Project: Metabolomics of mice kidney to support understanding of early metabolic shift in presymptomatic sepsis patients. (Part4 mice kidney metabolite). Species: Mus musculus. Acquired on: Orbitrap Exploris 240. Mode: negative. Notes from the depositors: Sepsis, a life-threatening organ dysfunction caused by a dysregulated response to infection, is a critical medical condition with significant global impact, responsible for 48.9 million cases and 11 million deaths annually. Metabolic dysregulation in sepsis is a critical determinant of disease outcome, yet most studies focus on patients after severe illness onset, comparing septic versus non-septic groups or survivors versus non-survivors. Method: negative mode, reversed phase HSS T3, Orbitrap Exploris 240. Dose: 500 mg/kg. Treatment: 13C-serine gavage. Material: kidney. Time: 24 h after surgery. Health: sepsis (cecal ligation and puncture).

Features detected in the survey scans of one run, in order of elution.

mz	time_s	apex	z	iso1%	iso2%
240.109	332	1.5e5	-	-	-
437.144	332	1.3e5	-	-	-
326.060	332	1.3e5	-	-	-
488.178	332	1.2e5	-	-	-
436.135	332	1.1e5	-	-	-
405.073	332	1.1e5	-	-	-
213.124	332	1.0e5	-	-	-
302.080	332	9.6e4	-	-	-
394.162	332	9.4e4	-	-	-
486.179	332	9.2e4	-	-	-
129.019	332	9.0e4	-	-	-
125.036	332	8.5e4	-	-	-
591.106	332	7.7e4	-	-	-
337.128	332	7.1e4	-	-	-
288.157	332	6.9e4	-	-	-
390.149	332	6.9e4	-	-	-
300.066	332	6.7e4	-	-	-
180.034	332	6.7e4	-	-	-
262.018	332	6.7e4	-	-	-
316.057	332	6.7e4	-	-	-
199.007	332	6.2e4	-	-	-
110.976	332	5.9e4	-	-	-
331.115	332	5.4e4	-	-	-
718.229	332	5.3e4	-	-	-
306.028	332	5.1e4	-	-	-
301.989	332	4.8e4	-	-	-
325.014	332	4.3e4	-	-	-
301.152	332	4.2e4	-	-	-
489.167	332	2.3e5	-	-	-
171.116	332	2.0e5	-	-	-
316.188	332	1.6e5	-	-	-
357.226	332	1.4e5	-	-	-
297.122	332	1.1e5	-	-	-
365.948	332	1.1e5	-	-	-
399.083	332	9.6e4	-	-	-
386.039	332	8.6e4	-	-	-
463.983	332	8.5e4	-	-	-
305.989	332	8.3e4	-	-	-
331.030	332	7.3e4	-	-	-
357.214	332	6.2e4	-	-	-
367.945	332	5.8e4	-	-	-
388.134	332	5.6e4	-	-	-
272.047	332	4.9e4	-	-	-
375.977	333	3.1e5	-	-	-
377.973	333	9.4e4	-	-	-
274.141	333	9.0e4	-	-	-
316.038	333	8.2e4	-	-	-
512.122	333	6.6e4	-	-	-
388.173	333	4.2e4	-	-	-
453.169	334	2.1e5	1	20	-
426.089	334	2.0e5	-	-	-
505.079	334	2.0e5	-	-	-
392.128	334	1.8e5	-	-	-
550.111	334	1.7e5	-	-	-
324.133	334	1.5e5	-	-	-
427.096	334	1.5e5	-	-	-
435.112	334	1.4e5	-	-	-
434.122	334	1.0e5	-	-	-
624.153	334	8.8e4	-	-	-
505.113	334	8.1e4	-	-	-
402.149	334	7.7e4	-	-	-
168.030	334	6.3e4	-	-	-
316.151	334	5.4e4	-	-	-
326.130	334	5.0e4	-	-	-
232.931	334	2.6e5	1	21	-
555.192	334	2.6e5	1	41	-
188.941	334	1.9e5	1	20	-
229.937	334	1.3e5	-	-	-
318.167	334	1.3e5	-	-	-
371.266	334	1.2e5	-	-	-
185.947	334	1.1e5	-	-	-
143.952	334	1.1e5	-	-	-
459.171	334	1.1e5	-	-	-
157.931	334	1.1e5	-	-	-
669.184	334	9.2e4	-	-	-
117.056	334	8.9e4	-	-	-
572.244	334	8.7e4	-	-	-
351.143	334	8.1e4	-	-	-
175.942	334	7.8e4	-	-	-
191.020	334	7.2e4	-	-	-
266.012	334	5.0e4	-	-	-
387.224	334	4.7e4	-	-	-
205.035	334	4.6e4	-	-	-
426.072	335	2.8e5	1	33	-
497.063	335	2.7e5	1	22	-
381.155	335	2.2e5	-	-	-
118.993	335	2.1e5	-	-	-
587.006	335	2.1e5	-	-	-
431.076	335	2.0e5	-	-	-
421.043	335	1.9e5	1	30	-
318.010	335	1.8e5	1	17	-
420.034	335	1.6e5	-	-	-
373.209	335	1.5e5	-	-	-
299.936	335	1.3e5	-	-	-
470.079	335	1.2e5	-	-	-
399.114	335	1.1e5	-	-	-
294.030	335	1.1e5	-	-	-
472.077	335	1.1e5	-	-	-
374.049	335	1.1e5	-	-	-
297.939	335	1.1e5	-	-	-
